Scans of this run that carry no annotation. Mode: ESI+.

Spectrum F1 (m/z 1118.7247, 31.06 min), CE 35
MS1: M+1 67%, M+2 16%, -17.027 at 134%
mz,intensity
554.3395,13
665.8508,27
681.2778,98
935.3317,13
938.4480,37
1000.1987,100
1031.3398,22
1058.3630,17
1089.7015,38

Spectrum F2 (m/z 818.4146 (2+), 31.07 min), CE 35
mz,intensity
472.3105,6
571.4239,7
642.2820,7
665.7487,13
679.9799,49
687.7073,6
722.5544,10
727.6302,7
736.5496,62
744.1733,16
777.9710,49
786.6312,100
801.0595,11
808.3940,7
994.4013,8
1065.3849,20
1164.4253,44
1165.4946,20
1221.6221,14
1222.6284,7
1358.5125,5
1359.5789,6

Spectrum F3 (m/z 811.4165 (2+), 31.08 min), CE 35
mz,intensity
665.8384,5
666.5750,15
679.8901,14
680.5460,51
681.4810,3
723.0370,15
728.0606,5
736.7745,100
737.4938,31
788.5081,26
793.6159,11
802.1629,5
995.4871,5
1065.4962,4
1066.4869,8
1164.5175,10
1165.5034,18
1166.4557,5
1221.6998,3
1222.5657,10
1223.6047,3

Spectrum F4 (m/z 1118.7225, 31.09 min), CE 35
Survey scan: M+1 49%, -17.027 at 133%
mz,intensity
575.4130,58
610.4901,44
795.5865,85
918.2695,84
1017.0107,100
1061.6035,57
1090.3210,64
1100.6021,67

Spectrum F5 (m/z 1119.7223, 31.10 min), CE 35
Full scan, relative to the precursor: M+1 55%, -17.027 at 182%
mz,intensity
444.8000,45
689.2391,21
794.7268,66
915.4139,100
928.2236,40
999.3274,47
1101.6816,93

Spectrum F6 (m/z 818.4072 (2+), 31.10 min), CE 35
mz,intensity
472.2505,9
642.2966,8
666.0556,24
680.0095,51
687.6356,7
688.2668,7
722.3558,10
736.5065,75
744.5334,17
777.7822,37
778.5316,23
786.6043,100
795.8383,7
800.8214,11
801.5772,13
994.4148,10
1065.4731,13
1066.5752,11
1164.4587,40
1165.6162,17
1221.5214,17
1358.6190,7

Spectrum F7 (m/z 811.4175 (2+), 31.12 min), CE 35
mz,intensity
666.1452,6
666.9650,5
679.8499,14
680.5273,30
723.0026,12
727.9896,4
736.9140,100
737.8801,5
788.5767,18
794.0688,5
995.4202,4
1065.4388,3
1066.4402,5
1164.4722,5
1165.5037,14
1166.5085,4
1222.6013,7

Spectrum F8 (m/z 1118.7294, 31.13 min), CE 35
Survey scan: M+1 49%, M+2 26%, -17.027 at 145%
mz,intensity
340.0479,32
534.4758,22
664.8407,31
794.4487,26
861.4304,9
1019.0413,53
1030.3680,12
1065.9272,18
1075.3590,100
1076.1163,32
1100.8397,82

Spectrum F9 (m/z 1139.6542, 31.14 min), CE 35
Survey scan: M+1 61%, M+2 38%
mz,intensity
1010.5439,4
1081.5562,100
1082.5237,4
1121.5464,38

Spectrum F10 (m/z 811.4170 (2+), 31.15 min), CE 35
mz,intensity
666.3458,15
680.2434,46
680.9689,13
722.9821,19
728.1089,7
736.8317,100
737.5240,20
788.3111,13
788.9279,6
793.2059,3
794.0467,5
801.9426,4
995.4907,3
1065.5447,4
1066.4729,8
1067.4062,3
1164.6001,9
1165.5376,15
1166.6035,5
1221.4932,3
1222.5093,8

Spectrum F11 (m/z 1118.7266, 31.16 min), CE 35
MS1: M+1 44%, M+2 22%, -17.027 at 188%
mz,intensity
424.8921,31
498.0410,13
692.1730,61
776.0338,25
907.1396,100
956.5858,68
1058.5039,78
1091.6035,31
1100.5103,64

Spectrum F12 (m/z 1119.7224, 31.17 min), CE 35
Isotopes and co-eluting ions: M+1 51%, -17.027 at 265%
mz,intensity
407.4440,19
486.5933,15
669.4089,52
750.2588,26
819.0957,27
907.0000,100
956.8967,80
957.5662,38
978.3083,62
1008.7729,64
1096.4252,34
1097.8020,31
1101.4937,55
1105.0051,39

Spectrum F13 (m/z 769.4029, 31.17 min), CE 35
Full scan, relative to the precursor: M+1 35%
mz,intensity
221.1036,11
259.0034,7
267.3117,6
268.3283,11
321.3616,6
361.0935,15
372.8366,7
443.4632,5
461.5593,6
463.3903,11
515.3831,15
589.3376,16
607.3342,41
609.4717,12
656.3220,6
669.5579,7
707.1880,13
709.9970,10
723.0357,12
725.1883,12
733.2961,20
751.3091,100

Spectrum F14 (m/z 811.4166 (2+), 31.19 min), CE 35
mz,intensity
666.2197,13
666.9921,4
680.2436,37
680.9813,12
722.8365,10
723.7023,3
727.9247,5
736.4756,22
737.0921,100
788.4795,18
793.6326,9
1065.4617,5
1066.4210,6
1164.5702,6
1165.5409,14
1166.5969,5
1222.5049,7

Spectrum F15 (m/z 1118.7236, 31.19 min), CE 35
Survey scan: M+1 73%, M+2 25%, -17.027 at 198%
mz,intensity
486.0286,17
555.2324,29
663.5467,29
681.5358,33
795.2594,39
938.5897,100
969.5574,56
989.0798,37
1074.8192,11

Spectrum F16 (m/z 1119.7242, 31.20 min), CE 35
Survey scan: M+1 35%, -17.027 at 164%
mz,intensity
367.4142,21
470.3713,31
794.0176,34
891.4938,68
929.2974,100
1022.2076,29
1053.0531,17
1073.4976,45

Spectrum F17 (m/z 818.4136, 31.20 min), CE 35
mz,intensity
308.2848,4
415.2059,3
455.0070,8
472.1860,9
642.2789,7
666.0750,27
680.0109,64
687.6805,9
688.4540,8
722.6922,13
736.5092,100
744.3094,17
744.9885,4
777.8817,46
778.5190,12
786.3395,69
786.9478,44
796.1506,5
800.9890,18
801.9354,5
808.3705,6
809.5328,6

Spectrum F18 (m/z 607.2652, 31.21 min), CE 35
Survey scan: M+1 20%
mz,intensity
363.2467,8
395.2460,100
396.2896,9

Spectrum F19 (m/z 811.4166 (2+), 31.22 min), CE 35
mz,intensity
666.2811,15
666.9318,6
680.3843,71
681.3909,6
722.8400,14
723.5442,5
728.0919,7
736.8075,100
737.4589,43
788.3172,19
789.0483,13
793.2634,5
793.9125,7
802.0545,3
995.4918,4
1065.4062,4
1066.4771,9
1164.5632,11
1165.6074,24
1166.6221,6
1222.5475,10
1223.5792,5

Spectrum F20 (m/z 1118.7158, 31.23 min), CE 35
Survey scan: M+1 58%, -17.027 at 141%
mz,intensity
536.9954,29
681.9919,24
758.5429,100
775.8607,32
776.5287,26
958.4773,46
1101.5908,13

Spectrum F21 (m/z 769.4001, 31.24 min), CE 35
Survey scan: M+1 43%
mz,intensity
267.1720,6
285.2704,9
305.2049,5
377.3162,14
387.1814,7
419.6539,8
439.2166,5
445.3276,5
463.3340,12
517.3438,7
541.2726,9
559.1996,11
571.4590,10
589.2076,13
597.4381,7
607.3665,33
638.3891,11
644.3264,6
656.1617,7
689.7571,14
733.1696,24
751.3157,100

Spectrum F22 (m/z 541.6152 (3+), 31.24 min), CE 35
mz,intensity
491.5361,13
498.1341,4
509.9708,9
525.8856,8
680.1445,4
736.7976,100

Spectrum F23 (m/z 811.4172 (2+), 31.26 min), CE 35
mz,intensity
538.3219,3
665.7484,4
666.4296,15
680.2520,53
681.0305,22
722.6778,11
723.4698,5
728.0694,10
736.7764,100
737.4767,33
788.3974,24
793.6445,9
794.5303,3
802.0087,4
995.5085,3
1065.4663,5
1066.6055,7
1164.6069,10
1165.5264,22
1166.5332,7
1221.5488,5
1222.5969,12

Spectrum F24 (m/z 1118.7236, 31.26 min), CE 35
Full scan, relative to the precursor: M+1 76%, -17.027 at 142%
mz,intensity
678.7551,52
681.6876,32
774.1046,60
789.7174,12
961.2466,100

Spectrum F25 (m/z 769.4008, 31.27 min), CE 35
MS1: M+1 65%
mz,intensity
285.1422,11
359.3626,10
395.1738,22
405.4778,16
425.3264,15
439.2899,18
445.3979,40
463.4263,45
483.1680,15
487.2152,13
528.5737,15
533.3100,14
557.3627,11
559.4738,10
569.3175,17
571.2335,35
581.0573,21
607.4539,68
638.8292,20
656.5102,15
730.7008,12
751.3109,100

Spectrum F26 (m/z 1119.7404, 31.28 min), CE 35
mz,intensity
486.2986,49
536.2816,25
623.2202,27
629.4360,94
795.6555,22
862.9498,27
956.4424,87
986.1235,31
998.2777,18
1001.5417,54
1090.6890,100

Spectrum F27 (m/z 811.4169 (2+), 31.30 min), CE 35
mz,intensity
666.4855,13
679.7877,9
680.4527,54
681.5216,5
722.8002,11
723.5122,4
728.0500,7
736.7692,100
737.4854,34
788.5263,26
793.1979,6
794.0960,8
802.2518,4
995.3977,4
1065.4055,4
1066.4755,9
1164.4587,8
1165.5148,17
1166.4646,5
1221.4852,3
1222.5745,9

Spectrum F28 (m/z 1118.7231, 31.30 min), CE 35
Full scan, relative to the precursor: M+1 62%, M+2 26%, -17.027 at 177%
mz,intensity
681.1572,51
794.4135,52
830.9054,80
854.3335,34
1058.4177,41
1100.5454,100

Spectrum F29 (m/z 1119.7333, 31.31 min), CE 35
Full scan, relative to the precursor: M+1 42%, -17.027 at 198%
mz,intensity
681.1409,11
742.3776,15
795.2901,19
957.4482,100
1083.6241,47
1101.3933,67

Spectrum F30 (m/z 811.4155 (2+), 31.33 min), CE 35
mz,intensity
666.1502,6
667.0001,6
680.4091,50
723.0023,16
728.1409,5
736.8954,100
737.9578,6
788.4274,13
789.1702,3
793.7351,10
1066.4606,5
1164.4563,6
1165.5148,11
1166.4468,4
1222.5349,7

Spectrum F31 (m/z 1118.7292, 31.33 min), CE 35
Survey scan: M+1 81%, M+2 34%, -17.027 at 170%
mz,intensity
424.1429,37
450.3806,23
562.2893,39
666.4987,13
681.4093,66
733.4828,40
853.7582,60
1015.8802,10
1073.9263,16
1087.4938,100

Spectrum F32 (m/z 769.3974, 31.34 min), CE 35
mz,intensity
269.1591,13
355.2260,19
427.1368,13
443.0688,12
463.4153,49
539.3321,10
571.2487,12
589.2789,36
607.3138,82
628.6467,13
644.6651,38
655.4909,10
695.1653,22
701.6602,29
709.5076,17
715.1115,11
718.3962,10
723.3012,10
733.0517,15
735.3726,30
740.0640,17
751.2327,100

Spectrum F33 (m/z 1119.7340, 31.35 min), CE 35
mz,intensity
609.1932,66
681.4736,10
795.3831,21
831.0878,34
909.6699,49
939.5737,18
956.8741,100
957.5209,78
991.4182,34
1021.4003,9
1073.1401,57
1101.5542,32

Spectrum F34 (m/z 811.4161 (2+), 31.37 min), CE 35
mz,intensity
308.3376,3
666.2127,11
680.2721,38
681.0815,10
722.8100,12
723.4777,4
728.1328,4
736.8611,100
737.9048,4
787.9926,3
788.7156,16
794.0800,7
1065.4448,4
1066.4829,5
1164.4895,7
1165.4921,13
1166.5223,5
1222.5247,5

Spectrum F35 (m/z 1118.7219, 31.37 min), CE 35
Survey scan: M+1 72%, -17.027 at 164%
mz,intensity
485.9828,23
521.0024,18
682.2841,35
759.8303,8
793.1826,8
794.6078,14
892.4182,12
909.4320,16
919.9495,39
956.3928,100
957.5087,15
959.7408,10
1100.5950,19

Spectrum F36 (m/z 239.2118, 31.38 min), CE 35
mz,intensity
134.9775,11
163.1724,24
164.1498,8
166.9848,22
167.9864,12
169.1225,14
173.1106,11
180.8537,5
182.0249,7
195.1847,14
197.1875,15
202.9003,13
208.2677,18
209.9878,9
211.2256,16
216.8414,26
218.9863,17
221.1940,100
222.1072,15
223.0002,13
226.1833,22
227.2344,26

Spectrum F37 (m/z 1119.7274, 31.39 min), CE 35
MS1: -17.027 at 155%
mz,intensity
494.1879,100
609.4192,42
865.2634,21
957.2938,25
1000.4072,11
1019.3895,19
1047.3977,25
1073.4414,20

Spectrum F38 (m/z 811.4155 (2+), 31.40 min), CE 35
mz,intensity
657.9930,3
666.1890,10
666.8876,5
680.2228,45
681.0070,13
722.8236,12
723.5103,3
728.1235,6
736.8325,100
737.5040,26
788.3118,17
789.0776,8
793.5242,9
994.3707,3
995.4987,4
1065.4434,6
1066.4916,8
1164.4988,9
1165.5273,21
1166.5830,7
1221.6333,4
1222.5811,9

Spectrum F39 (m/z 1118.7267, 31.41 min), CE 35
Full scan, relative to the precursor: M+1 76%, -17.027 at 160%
mz,intensity
371.7560,16
400.4453,4
487.2338,8
682.7086,7
713.6555,10
715.1019,17
794.4349,42
836.4760,17
884.3934,8
938.3260,6
947.3737,27
956.3929,100
1060.3660,10
1076.9526,9
1099.1252,55
1101.1176,6

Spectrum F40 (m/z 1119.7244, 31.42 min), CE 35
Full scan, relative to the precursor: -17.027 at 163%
mz,intensity
673.5641,13
706.6641,42
768.3377,21
795.0940,100
920.5668,13
939.4175,37
956.1885,37
957.3894,52
1031.1300,23
1091.8878,31
1101.4805,31
1102.9966,15

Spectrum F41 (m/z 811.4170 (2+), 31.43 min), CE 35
mz,intensity
308.3292,3
666.2099,11
666.9324,5
680.2191,53
680.9941,15
722.4117,3
723.0208,13
728.1339,8
736.7369,100
737.5042,36
788.6210,21
793.7325,11
995.4464,4
1065.4215,5
1066.4828,8
1164.5022,10
1165.5103,22
1166.6028,6
1221.5183,3
1222.5442,9

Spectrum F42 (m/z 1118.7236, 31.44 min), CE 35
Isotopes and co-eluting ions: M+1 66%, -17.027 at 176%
mz,intensity
534.1337,6
664.5048,13
672.8826,11
794.2364,32
833.5066,19
872.4484,14
956.2645,100
1076.3143,23
1082.5775,42
1090.1833,5

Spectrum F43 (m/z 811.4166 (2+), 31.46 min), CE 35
mz,intensity
308.1708,3
666.2261,13
667.1554,4
679.8632,12
680.5034,54
723.0173,17
728.1266,7
736.5546,44
737.2065,100
788.5184,24
793.3963,5
794.1555,6
802.1979,6
995.4253,4
1065.4138,5
1066.4624,7
1164.5103,7
1165.5446,23
1166.5544,5
1221.3979,4
1222.5017,7
1223.6311,4

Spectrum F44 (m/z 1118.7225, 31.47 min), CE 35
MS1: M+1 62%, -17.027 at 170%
mz,intensity
647.5710,14
655.2391,41
746.3499,17
760.5826,38
761.4218,15
776.6138,62
794.5388,100
799.5480,22
813.4514,45
819.6682,29
831.3466,17
902.6978,41
920.3998,47
956.4608,25
987.4275,9
1004.0612,24
1032.8108,82
1100.8855,68

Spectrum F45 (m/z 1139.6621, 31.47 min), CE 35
mz,intensity
1010.6362,4
1053.5449,3
1081.5848,100
1082.6742,4
1121.5614,40

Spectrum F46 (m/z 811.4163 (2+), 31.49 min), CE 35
mz,intensity
666.1617,9
680.2606,39
680.9904,13
722.9663,14
727.8583,3
736.9261,100
737.9642,4
788.3194,12
789.0379,8
793.5720,9
802.0660,5
995.3992,4
1066.4885,6
1164.4502,6
1165.5420,15
1166.5891,5
1222.5101,6

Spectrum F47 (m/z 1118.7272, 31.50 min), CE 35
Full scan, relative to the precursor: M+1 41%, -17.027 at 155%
mz,intensity
324.2214,3
357.1478,14
579.6052,10
615.2827,8
632.4376,6
648.2914,8
677.4232,5
682.3900,34
778.0507,62
794.4830,39
812.3123,9
818.5901,6
884.6639,26
902.3351,6
924.8781,18
956.2594,100
965.2598,18
969.1135,9
998.3672,66
1005.4652,27
1053.1125,22
1100.4670,68

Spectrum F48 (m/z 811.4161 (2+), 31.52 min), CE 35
mz,intensity
666.3813,18
671.7491,3
680.4103,66
681.4963,4
722.7372,14
723.5102,5
728.6259,4
736.7935,100
737.5011,41
788.5230,21
793.0817,4
794.0148,10
802.2542,5
1065.5042,6
1066.5618,11
1164.4814,8
1165.5381,21
1166.5261,6
1222.5857,8

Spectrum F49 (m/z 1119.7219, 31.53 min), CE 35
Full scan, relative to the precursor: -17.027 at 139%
mz,intensity
502.8840,49
593.2034,11
682.5229,18
794.4915,16
845.2437,34
956.7336,100
1027.7090,35
1101.4138,30

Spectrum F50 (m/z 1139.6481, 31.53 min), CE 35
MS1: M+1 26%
mz,intensity
1010.5458,5
1053.6273,4
1081.5416,100
1082.6709,5
1111.5254,4
1121.6146,38

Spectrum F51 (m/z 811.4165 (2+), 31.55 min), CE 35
mz,intensity
308.2129,4
666.2686,12
680.3795,66
681.3981,4
723.0718,13
728.0925,7
736.7859,100
737.4783,31
788.4854,24
793.6398,11
802.1171,4
994.3926,3
995.4878,6
1065.4489,4
1066.4186,8
1164.4946,10
1165.5358,16
1166.4152,6
1221.6975,4
1222.5594,8

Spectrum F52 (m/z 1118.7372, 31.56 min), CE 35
mz,intensity
325.6754,23
794.0492,53
794.6945,100
816.9968,53
836.4149,19
860.4250,13
927.2133,16
988.3918,19
1091.5342,79
1100.6102,46

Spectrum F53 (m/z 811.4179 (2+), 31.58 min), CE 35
mz,intensity
666.5704,12
680.1966,46
681.0049,15
722.7875,13
723.5529,5
728.0665,5
736.7374,100
737.4838,37
788.3851,16
789.0416,7
793.7071,10
794.6454,3
802.1915,4
1065.4838,5
1066.4302,6
1164.4163,7
1165.4521,18
1166.5046,7
1221.5875,3
1222.6714,8

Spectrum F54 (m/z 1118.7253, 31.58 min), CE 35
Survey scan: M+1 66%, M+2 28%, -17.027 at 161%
mz,intensity
485.3777,35
486.5472,99
681.4600,51
682.3769,27
956.8040,44
971.7465,30
987.1455,71
989.3550,26
1013.6864,31
1047.2692,19
1053.9340,41
1082.7246,41
1091.1744,100
1100.2334,55

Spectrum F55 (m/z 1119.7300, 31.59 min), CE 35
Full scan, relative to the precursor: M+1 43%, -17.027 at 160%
mz,intensity
795.3422,49
882.4642,100
939.8427,42
1050.6288,38
1101.7039,44

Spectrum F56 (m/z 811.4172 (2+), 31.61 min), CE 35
mz,intensity
666.2440,12
667.0760,6
680.2966,51
681.0539,14
722.9351,17
727.9324,6
728.8098,3
736.5033,26
737.1863,100
788.4843,20
793.6624,9
802.1268,5
995.4341,5
1065.5117,3
1066.4714,7
1067.5938,3
1164.3975,6
1165.4390,21
1166.5608,6
1221.5388,3
1222.5587,10

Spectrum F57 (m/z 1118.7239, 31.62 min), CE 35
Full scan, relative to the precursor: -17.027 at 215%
mz,intensity
503.2822,83
933.3134,100
1059.3948,22
1091.5619,74

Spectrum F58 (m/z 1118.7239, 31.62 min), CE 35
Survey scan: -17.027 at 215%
mz,intensity
456.1570,12
557.3055,40
664.5374,20
682.3539,100
775.2283,18
943.6874,46
956.6606,43
1090.5044,31

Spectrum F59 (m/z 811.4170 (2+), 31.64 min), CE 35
mz,intensity
666.2122,13
666.9805,4
680.2073,37
680.9086,17
722.9955,14
728.0281,6
736.9503,100
737.9505,8
788.4954,19
793.5981,5
794.4568,3
802.0699,5
995.4568,5
1065.5264,4
1066.4519,5
1164.5525,9
1165.5255,15
1166.6797,6
1222.4773,5

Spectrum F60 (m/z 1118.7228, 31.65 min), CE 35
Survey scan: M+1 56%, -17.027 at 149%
mz,intensity
486.1038,43
502.4901,84
648.5480,15
667.2114,66
681.4122,28
816.6207,30
891.5269,100
955.6243,33
1051.2787,93
1089.6241,73
1100.8451,36

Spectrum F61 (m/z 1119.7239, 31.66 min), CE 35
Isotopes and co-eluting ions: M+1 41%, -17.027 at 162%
mz,intensity
682.2930,16
732.9954,57
795.2548,100
1059.4132,58
1083.3210,71
1102.0264,51

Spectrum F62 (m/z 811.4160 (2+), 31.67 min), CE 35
mz,intensity
666.4233,15
680.2413,49
681.0231,18
722.5041,5
723.1712,15
728.1898,8
736.8023,100
737.5054,39
788.4842,22
793.5868,14
802.1203,5
995.5334,4
1065.4857,7
1066.5784,8
1164.6724,10
1165.5630,20
1166.6024,6
1221.6866,4
1222.6215,11

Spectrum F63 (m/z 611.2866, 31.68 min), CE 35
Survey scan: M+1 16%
mz,intensity
195.1026,15
196.1034,8
236.1083,4
237.2759,6
365.2193,5
366.2366,9
367.2556,12
368.1630,8
369.1485,8
370.2372,8
397.2527,39
398.2564,66
399.2769,94
436.3632,6
437.2170,9
438.2809,14
448.2609,17
449.2371,65
450.2156,100
578.6679,11
579.3276,41
593.1701,7

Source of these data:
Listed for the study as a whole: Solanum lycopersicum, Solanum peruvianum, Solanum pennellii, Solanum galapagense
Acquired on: LTQ-FT (Thermo Fisher Scientific)
Sample: cultivar: LA0372; tissue: fruit; organism: Solanum peruvianum
Data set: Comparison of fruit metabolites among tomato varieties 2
